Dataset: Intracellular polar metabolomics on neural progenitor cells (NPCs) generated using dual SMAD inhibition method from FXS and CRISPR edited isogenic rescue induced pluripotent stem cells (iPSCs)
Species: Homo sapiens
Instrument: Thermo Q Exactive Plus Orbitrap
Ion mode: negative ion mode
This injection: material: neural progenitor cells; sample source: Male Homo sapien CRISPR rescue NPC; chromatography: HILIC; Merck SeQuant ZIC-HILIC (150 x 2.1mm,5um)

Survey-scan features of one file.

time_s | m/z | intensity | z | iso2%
528 | 152.011 | 5.0e5 | - | -
528 | 132.023 | 2.8e5 | - | -
528 | 89.013 | 1.2e5 | - | -
528 | 278.046 | 9.2e4 | - | -
528 | 123.992 | 8.7e4 | - | -
528 | 218.035 | 8.5e4 | - | -
528 | 154.086 | 7.2e4 | - | -
528 | 163.049 | 7.1e4 | - | -
529 | 132.024 | 4.2e5 | - | -
529 | 280.036 | 3.6e5 | - | -
529 | 301.065 | 1.0e5 | - | -
529 | 142.040 | 8.3e4 | - | -
529 | 243.075 | 7.2e4 | - | -
529 | 290.034 | 1.1e5 | 1 | -
529 | 548.191 | 7.3e4 | 1 | -
531 | 160.060 | 4.8e5 | - | -
531 | 71.012 | 4.4e5 | - | -
531 | 315.096 | 9.8e4 | - | -
531 | 98.973 | 9.2e4 | - | -
532 | 129.031 | 5.2e5 | - | -
532 | 133.026 | 2.7e5 | - | -
532 | 162.077 | 1.6e5 | - | -
532 | 138.030 | 1.6e5 | - | -
532 | 154.011 | 1.4e5 | - | -
532 | 199.073 | 1.3e5 | - | -
532 | 205.960 | 1.3e5 | - | -
532 | 172.009 | 1.1e5 | - | -
532 | 144.029 | 8.9e4 | - | -
532 | 91.039 | 8.3e4 | - | -
532 | 121.032 | 8.0e4 | - | -
532 | 153.030 | 8.0e4 | - | -
532 | 189.040 | 7.9e4 | - | -
532 | 246.063 | 6.9e4 | - | -
533 | 120.065 | 3.8e5 | - | -
533 | 173.008 | 3.4e5 | - | -
533 | 194.012 | 2.7e5 | - | -
533 | 300.049 | 2.4e5 | - | -
533 | 287.050 | 2.2e5 | 1 | -
535 | 171.005 | 2.8e5 | - | -
535 | 334.126 | 2.3e5 | - | -
535 | 131.981 | 1.3e5 | - | -
535 | 132.045 | 1.1e5 | - | -
535 | 114.026 | 1.0e5 | - | -
535 | 167.034 | 8.9e4 | - | -
535 | 146.024 | 8.5e4 | - | -
535 | 150.055 | 8.0e4 | - | -
535 | 180.066 | 7.4e4 | - | -
536 | 161.008 | 3.5e5 | - | -
536 | 217.083 | 1.3e5 | - | -
536 | 154.086 | 9.4e4 | - | -
536 | 134.041 | 8.9e4 | - | -
538 | 145.061 | 7.6e5 | - | -
538 | 133.051 | 5.7e5 | - | -
538 | 118.050 | 1.3e5 | - | -
538 | 236.077 | 1.1e5 | - | -
538 | 269.089 | 1.0e5 | - | -
538 | 168.066 | 7.2e4 | - | -
538 | 383.973 | 1.1e5 | 1 | 11
539 | 173.957 | 5.7e5 | - | -
539 | 192.087 | 5.0e5 | - | -
539 | 170.996 | 3.9e5 | - | -
539 | 174.954 | 3.7e5 | - | -
539 | 156.943 | 1.4e5 | - | -
539 | 144.029 | 1.0e5 | - | -
539 | 154.061 | 9.5e4 | - | -
539 | 209.934 | 7.8e4 | - | -
539 | 170.081 | 7.8e4 | - | -
539 | 397.989 | 7.2e4 | - | -
539 | 308.099 | 3.1e5 | 1 | -
539 | 288.909 | 8.3e4 | - | -
541 | 208.934 | 7.5e5 | - | -
541 | 237.124 | 5.8e5 | 1 | -
541 | 292.892 | 4.0e5 | - | -
541 | 210.931 | 3.2e5 | - | -
541 | 194.905 | 3.1e5 | - | -
541 | 155.946 | 2.3e5 | - | -
541 | 233.924 | 1.7e5 | - | -
541 | 454.572 | 1.6e5 | 1 | -
541 | 286.912 | 1.4e5 | - | -
541 | 234.921 | 1.3e5 | - | -
541 | 304.061 | 1.1e5 | 1 | 23
541 | 363.983 | 9.4e4 | - | -
541 | 293.891 | 8.4e4 | - | -
541 | 113.043 | 8.1e4 | - | -
541 | 215.067 | 8.0e4 | - | -
541 | 126.018 | 7.6e4 | - | -
541 | 310.902 | 2.4e5 | - | -
541 | 247.093 | 1.3e5 | - | -
541 | 411.090 | 6.9e4 | - | -
542 | 133.050 | 7.6e5 | - | -
542 | 108.019 | 5.4e5 | - | -
542 | 175.062 | 4.6e5 | - | -
542 | 259.022 | 3.7e5 | - | -
542 | 162.066 | 3.4e5 | - | -
542 | 198.078 | 3.1e5 | - | -
542 | 173.046 | 2.8e5 | - | -
542 | 144.056 | 2.7e5 | - | -
542 | 243.099 | 2.5e5 | 1 | -
542 | 173.082 | 2.4e5 | - | -
542 | 135.030 | 2.4e5 | - | -
542 | 116.024 | 2.1e5 | - | -
542 | 123.019 | 2.1e5 | - | -
542 | 120.019 | 1.8e5 | - | -
542 | 134.071 | 1.8e5 | - | -
542 | 166.061 | 1.6e5 | - | -
542 | 138.030 | 1.5e5 | - | -
542 | 164.046 | 1.5e5 | - | -
542 | 119.060 | 1.5e5 | - | -
542 | 176.057 | 1.4e5 | - | -
542 | 108.055 | 1.4e5 | - | -
542 | 76.003 | 1.4e5 | - | -
542 | 165.077 | 1.3e5 | - | -
542 | 140.045 | 1.3e5 | - | -
542 | 212.094 | 1.3e5 | - | -
542 | 158.071 | 1.3e5 | - | -
542 | 205.072 | 1.2e5 | - | -
542 | 164.082 | 1.2e5 | - | -
542 | 100.984 | 1.2e5 | - | -
542 | 135.066 | 1.2e5 | - | -
542 | 151.061 | 1.1e5 | - | -
542 | 204.088 | 1.1e5 | - | -
542 | 162.030 | 9.7e4 | - | -
542 | 176.046 | 9.6e4 | - | -
542 | 178.072 | 8.4e4 | - | -
542 | 218.068 | 7.5e4 | - | -
542 | 337.000 | 1.2e5 | - | -
543 | 429.058 | 6.9e5 | 1 | 2
543 | 120.055 | 6.3e5 | - | -
543 | 130.040 | 6.3e5 | - | -
543 | 190.017 | 4.0e5 | - | -
543 | 103.039 | 3.5e5 | - | -
543 | 157.013 | 3.1e5 | - | -
543 | 187.062 | 3.1e5 | - | -
543 | 273.038 | 2.8e5 | - | -
543 | 146.071 | 2.7e5 | - | -
543 | 119.024 | 2.4e5 | - | -
543 | 196.062 | 2.1e5 | - | -
543 | 201.077 | 1.9e5 | - | -
543 | 200.093 | 1.5e5 | - | -
543 | 191.057 | 1.4e5 | - | -
543 | 230.104 | 1.2e5 | - | -
543 | 155.035 | 1.2e5 | - | -
543 | 199.062 | 1.2e5 | - | -
543 | 142.040 | 1.1e5 | - | -
543 | 239.105 | 1.1e5 | - | -
543 | 232.084 | 9.0e4 | - | -
543 | 251.105 | 8.9e4 | - | -
543 | 250.007 | 8.7e4 | - | -
543 | 242.104 | 8.3e4 | - | -
543 | 152.034 | 8.1e4 | - | -
543 | 244.084 | 7.9e4 | - | -
543 | 206.012 | 7.8e4 | - | -
543 | 248.080 | 7.6e4 | 2 | -
543 | 269.116 | 7.1e4 | - | -
543 | 222.078 | 7.1e4 | - | -
543 | 189.040 | 7.0e4 | - | -
543 | 267.100 | 7.0e4 | - | -
543 | 257.116 | 6.9e4 | - | -
544 | 323.029 | 3.5e5 | 1 | -
544 | 251.003 | 3.1e5 | - | -
544 | 260.023 | 2.3e5 | - | -
544 | 326.188 | 1.1e5 | - | -
545 | 74.992 | 4.2e5 | - | -
545 | 210.028 | 2.9e5 | - | -
545 | 487.100 | 2.2e5 | 1 | -
545 | 328.981 | 2.1e5 | 1 | -
545 | 103.998 | 1.6e5 | - | -
545 | 617.560 | 1.5e5 | 2 | -
545 | 313.044 | 1.3e5 | 1 | -
545 | 96.044 | 1.1e5 | - | -
545 | 401.006 | 9.8e4 | - | -
545 | 336.899 | 9.1e4 | - | -
546 | 112.050 | 6.6e5 | - | -
546 | 311.169 | 5.9e5 | 1 | 7
546 | 135.944 | 5.5e5 | - | -
546 | 684.052 | 3.2e5 | 1 | 9
546 | 137.939 | 2.1e5 | - | -
546 | 139.006 | 2.0e5 | - | -
546 | 280.104 | 1.7e5 | - | -
546 | 110.974 | 1.4e5 | - | -
546 | 135.011 | 1.2e5 | - | -
546 | 248.965 | 1.1e5 | - | -
546 | 234.913 | 1.1e5 | - | -
546 | 163.024 | 8.1e4 | - | -
547 | 325.184 | 5.6e5 | - | -
547 | 617.059 | 2.7e5 | 1 | -
547 | 339.200 | 2.5e5 | - | -
547 | 322.044 | 1.0e5 | - | -
547 | 466.002 | 7.3e4 | - | -
548 | 228.957 | 7.3e5 | - | -
548 | 107.043 | 4.6e5 | - | -
548 | 158.046 | 2.6e5 | - | -
548 | 135.030 | 2.6e5 | - | -
548 | 138.066 | 2.4e5 | - | -
548 | 214.073 | 2.3e5 | - | -
548 | 165.039 | 2.2e5 | - | -
548 | 94.003 | 2.1e5 | - | -
548 | 189.003 | 2.0e5 | - | -
548 | 265.148 | 1.9e5 | - | -
548 | 228.089 | 1.8e5 | - | -
548 | 183.067 | 1.8e5 | - | -
548 | 150.030 | 1.7e5 | - | -
548 | 152.045 | 1.7e5 | - | -
548 | 161.082 | 1.7e5 | - | -
548 | 476.075 | 1.5e5 | 1 | -
548 | 212.057 | 9.9e4 | - | -
548 | 126.018 | 7.0e4 | - | -
548 | 372.971 | 6.9e4 | - | -
548 | 628.058 | 4.4e5 | 1 | -
548 | 338.989 | 3.5e5 | 1 | -
548 | 342.956 | 1.8e5 | - | -
548 | 361.018 | 1.7e5 | - | -
548 | 398.956 | 1.4e5 | - | -
548 | 326.942 | 1.2e5 | - | -
548 | 498.911 | 1.1e5 | 1 | -
548 | 379.028 | 8.0e4 | - | -
549 | 402.923 | 4.3e5 | - | -
549 | 209.030 | 4.0e5 | - | -
549 | 90.970 | 3.8e5 | - | -
549 | 297.153 | 2.4e5 | - | -
549 | 258.038 | 2.3e5 | - | -
549 | 420.934 | 2.3e5 | 1 | 8
549 | 325.945 | 2.1e5 | 1 | -
549 | 135.970 | 1.7e5 | - | -
549 | 203.019 | 1.6e5 | - | -
549 | 247.967 | 1.5e5 | - | -
549 | 136.990 | 1.0e5 | - | -
549 | 252.924 | 8.8e4 | - | -
549 | 384.912 | 1.5e5 | 1 | -
549 | 390.981 | 8.4e4 | - | -
551 | 203.067 | 3.3e5 | - | -
551 | 154.050 | 1.5e5 | - | -
551 | 480.900 | 1.0e5 | 1 | 14
551 | 406.902 | 4.4e5 | 1 | -
552 | 233.078 | 3.1e5 | 1 | -
552 | 166.050 | 2.4e5 | - | -
552 | 484.880 | 1.3e5 | - | -
552 | 442.963 | 1.2e5 | 1 | 11
552 | 288.909 | 1.1e5 | - | -
552 | 138.055 | 1.1e5 | - | -
552 | 166.017 | 9.8e4 | - | -
552 | 520.940 | 7.0e4 | - | -
553 | 184.062 | 2.7e5 | - | -
553 | 124.006 | 1.5e5 | - | -
553 | 137.023 | 1.1e5 | - | -
553 | 154.998 | 7.9e4 | - | -
555 | 122.975 | 2.1e5 | - | -
555 | 474.934 | 1.0e5 | 1 | 14
555 | 134.959 | 9.4e4 | - | -
555 | 136.039 | 8.7e4 | - | -
555 | 123.901 | 8.0e4 | - | -
555 | 152.970 | 7.7e4 | - | -
555 | 143.070 | 7.2e4 | - | -
556 | 91.029 | 5.5e5 | - | -
556 | 396.957 | 2.1e5 | 1 | -
556 | 94.992 | 1.2e5 | - | -
556 | 94.982 | 1.2e5 | - | -
556 | 344.976 | 1.1e5 | 1 | -
556 | 166.995 | 8.8e4 | - | -
558 | 144.029 | 1.0e5 | - | -
558 | 185.111 | 7.2e4 | - | -
558 | 120.995 | 6.9e4 | - | -
559 | 130.040 | 7.3e5 | 1 | -
559 | 159.067 | 5.6e5 | - | -
559 | 147.066 | 4.8e5 | - | -
559 | 74.992 | 4.0e5 | - | -
559 | 144.056 | 3.6e5 | - | -
559 | 172.062 | 3.6e5 | - | -
559 | 116.024 | 2.8e5 | - | -
559 | 177.077 | 2.5e5 | - | -
559 | 158.046 | 2.4e5 | - | -
559 | 213.089 | 2.2e5 | - | -
559 | 200.093 | 1.5e5 | - | -
559 | 183.067 | 1.5e5 | - | -
559 | 174.066 | 1.5e5 | - | -
559 | 166.061 | 1.3e5 | - | -
559 | 165.066 | 1.2e5 | - | -
559 | 170.045 | 1.1e5 | - | -
559 | 146.054 | 1.1e5 | - | -
559 | 147.055 | 1.0e5 | - | -
559 | 185.046 | 9.9e4 | - | -
559 | 135.066 | 9.3e4 | - | -
559 | 135.019 | 8.7e4 | - | -
559 | 182.046 | 8.4e4 | - | -
561 | 90.008 | 7.8e5 | - | -
561 | 229.083 | 3.7e5 | 1 | 3
561 | 119.024 | 3.2e5 | - | -
561 | 133.040 | 3.0e5 | - | -
561 | 119.060 | 2.1e5 | - | -
561 | 145.007 | 2.0e5 | - | -
561 | 214.073 | 1.9e5 | - | -
561 | 185.082 | 1.9e5 | - | -
561 | 303.013 | 1.7e5 | - | -
561 | 211.073 | 1.7e5 | - | -
561 | 156.056 | 1.6e5 | - | -
561 | 373.944 | 1.6e5 | - | -
561 | 162.077 | 1.3e5 | - | -
561 | 199.073 | 1.2e5 | - | -
561 | 171.040 | 1.2e5 | - | -
561 | 142.040 | 1.2e5 | - | -
561 | 391.955 | 9.7e4 | - | -
561 | 91.039 | 7.8e4 | - | -
561 | 313.977 | 7.2e4 | - | -
561 | 295.966 | 6.8e5 | - | -
561 | 340.998 | 2.2e5 | - | -
561 | 355.933 | 2.1e5 | 1 | -
561 | 260.089 | 1.6e5 | 1 | -
562 | 306.989 | 1.4e5 | - | -
562 | 219.062 | 1.2e5 | - | -
562 | 179.991 | 9.2e4 | - | -
562 | 276.084 | 8.8e4 | 1 | -
562 | 347.040 | 1.2e5 | 1 | -
562 | 384.967 | 9.3e4 | - | -
562 | 372.858 | 7.0e4 | - | -
564 | 281.031 | 7.6e5 | 1 | -
564 | 261.029 | 6.9e5 | 1 | 6
564 | 234.913 | 6.5e5 | - | -
564 | 252.924 | 5.7e5 | - | -
564 | 167.996 | 5.6e5 | - | -
564 | 312.891 | 3.7e5 | - | -
564 | 284.947 | 3.4e5 | - | -
564 | 135.029 | 2.9e5 | - | -
564 | 330.902 | 1.7e5 | - | -
564 | 294.880 | 1.3e5 | - | -
564 | 357.922 | 1.3e5 | - | -
564 | 279.945 | 1.2e5 | - | -
564 | 193.035 | 1.2e5 | - | -
564 | 161.993 | 1.0e5 | - | -
564 | 266.034 | 9.3e4 | - | -
564 | 163.024 | 8.2e4 | - | -
564 | 150.055 | 7.1e4 | - | -
564 | 235.913 | 7.0e4 | - | -
564 | 297.955 | 2.9e5 | - | -
565 | 314.880 | 6.9e5 | - | -
565 | 326.989 | 2.6e5 | - | -
565 | 374.847 | 1.7e5 | 1 | -
565 | 96.958 | 1.4e5 | - | -
565 | 259.013 | 9.2e4 | - | -
565 | 135.011 | 8.6e4 | - | -
565 | 267.066 | 7.8e4 | - | -
566 | 134.035 | 6.6e5 | - | -
566 | 90.008 | 6.5e5 | - | -
566 | 105.045 | 6.1e5 | - | -
566 | 219.978 | 6.0e5 | - | -
566 | 98.972 | 5.9e5 | - | -
566 | 489.994 | 3.0e5 | 1 | -
566 | 146.071 | 2.7e5 | - | -
566 | 133.059 | 1.6e5 | - | -
566 | 89.013 | 1.3e5 | - | -
566 | 182.996 | 1.3e5 | - | -
566 | 169.051 | 1.0e5 | - | -
566 | 231.015 | 8.5e4 | - | -
566 | 402.995 | 7.6e4 | - | -
568 | 80.964 | 6.4e5 | - | -
568 | 71.012 | 4.4e5 | - | -
568 | 103.002 | 3.8e5 | - | -
568 | 196.894 | 3.1e5 | - | -
568 | 259.971 | 1.7e5 | - | -
568 | 138.019 | 1.5e5 | - | -
568 | 137.023 | 1.2e5 | - | -
568 | 280.036 | 1.1e5 | - | -
568 | 130.035 | 1.1e5 | - | -
569 | 136.050 | 7.1e5 | - | -
569 | 108.019 | 6.9e5 | - | -
569 | 107.024 | 6.9e5 | - | -
569 | 175.062 | 5.9e5 | - | -
569 | 124.050 | 5.9e5 | - | -
569 | 95.024 | 5.4e5 | - | -
569 | 110.035 | 5.0e5 | - | -
569 | 162.066 | 4.7e5 | - | -
569 | 189.077 | 4.6e5 | - | -
569 | 94.003 | 4.3e5 | - | -
569 | 146.035 | 3.5e5 | - | -
569 | 160.051 | 3.3e5 | - | -
569 | 138.066 | 3.2e5 | - | -
569 | 99.019 | 3.1e5 | - | -
569 | 190.073 | 3.0e5 | - | -
569 | 164.045 | 2.9e5 | - | -
569 | 194.954 | 2.8e5 | - | -
569 | 135.055 | 2.7e5 | - | -
569 | 152.045 | 2.6e5 | - | -
569 | 96.008 | 2.6e5 | - | -
569 | 201.077 | 2.3e5 | - | -
569 | 150.030 | 2.3e5 | - | -
569 | 120.019 | 2.3e5 | - | -
569 | 139.050 | 2.3e5 | - | -
569 | 151.050 | 2.3e5 | - | -
569 | 138.030 | 2.2e5 | - | -
569 | 123.019 | 2.1e5 | - | -
569 | 108.055 | 2.0e5 | - | -
569 | 104.024 | 2.0e5 | - | -
569 | 110.043 | 2.0e5 | - | -
569 | 296.869 | 2.0e5 | - | -
569 | 457.888 | 1.9e5 | - | -
569 | 176.046 | 1.9e5 | - | -
569 | 148.062 | 1.8e5 | - | -
569 | 191.057 | 1.7e5 | - | -
569 | 203.057 | 1.7e5 | - | -
569 | 226.073 | 1.6e5 | - | -
569 | 335.966 | 1.5e5 | - | -
